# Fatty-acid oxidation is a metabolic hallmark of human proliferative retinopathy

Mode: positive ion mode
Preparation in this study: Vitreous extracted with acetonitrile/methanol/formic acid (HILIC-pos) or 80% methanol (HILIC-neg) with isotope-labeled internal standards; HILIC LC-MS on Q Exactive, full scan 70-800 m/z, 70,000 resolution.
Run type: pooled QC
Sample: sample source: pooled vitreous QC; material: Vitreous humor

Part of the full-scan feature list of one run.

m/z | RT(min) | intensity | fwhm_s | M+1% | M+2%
287.196 | 9.38 | 2.1e5 | 3 | - | -
166.084 | 9.38 | 1.2e6 | 5 | 8 | -
144.105 | 9.38 | 9.0e5 | 4 | - | -
115.087 | 9.38 | 5.3e5 | 11 | - | -
182.058 | 9.38 | 4.0e5 | 5 | - | -
144.106 | 9.38 | 3.7e5 | 5 | - | -
144.107 | 9.38 | 2.2e5 | 4 | - | -
177.061 | 9.38 | 1.7e5 | 6 | - | -
144.097 | 9.39 | 2.4e5 | 5 | - | -
147.113 | 9.42 | 3.7e5 | 2 | - | -
141.000 | 9.43 | 8.2e5 | 9 | - | -
114.091 | 9.43 | 7.4e5 | 4 | - | -
138.995 | 9.44 | 1.7e6 | 4 | 3 | -
113.964 | 9.44 | 1.6e6 | 2 | - | -
159.969 | 9.44 | 1.5e6 | 2 | - | -
110.020 | 9.44 | 9.7e5 | 2 | - | -
98.512 | 9.44 | 7.6e5 | 2 | - | -
180.990 | 9.44 | 7.5e5 | 6 | - | -
139.963 | 9.44 | 7.3e5 | 2 | - | -
287.889 | 9.44 | 7.2e5 | 2 | - | -
97.969 | 9.44 | 6.0e5 | 2 | - | -
328.915 | 9.44 | 3.3e5 | 2 | - | -
142.962 | 9.44 | 3.1e5 | 3 | - | -
183.986 | 9.44 | 2.5e5 | 66 | - | -
142.991 | 9.44 | 2.0e5 | 7 | - | -
111.020 | 9.44 | 1.6e5 | 4 | - | -
305.899 | 9.44 | 1.4e5 | 3 | - | -
89.507 | 9.44 | 1.0e5 | 2 | - | -
289.889 | 9.44 | 9.8e4 | 3 | - | -
299.889 | 9.44 | 9.8e4 | 4 | - | -
110.522 | 9.44 | 9.7e4 | 3 | - | -
84.960 | 9.44 | 7.0e5 | 14 | - | -
141.113 | 9.44 | 2.9e5 | 7 | - | -
133.097 | 9.45 | 1.3e6 | 7 | - | -
70.065 | 9.45 | 3.0e5 | 6 | - | -
155.079 | 9.46 | 1.0e5 | 9 | - | -
110.071 | 9.47 | 3.7e5 | 3 | - | -
524.855 | 9.47 | 1.1e5 | 6 | - | -
219.042 | 9.47 | 9.6e4 | 6 | - | -
158.117 | 9.48 | 1.5e6 | 5 | 8 | -
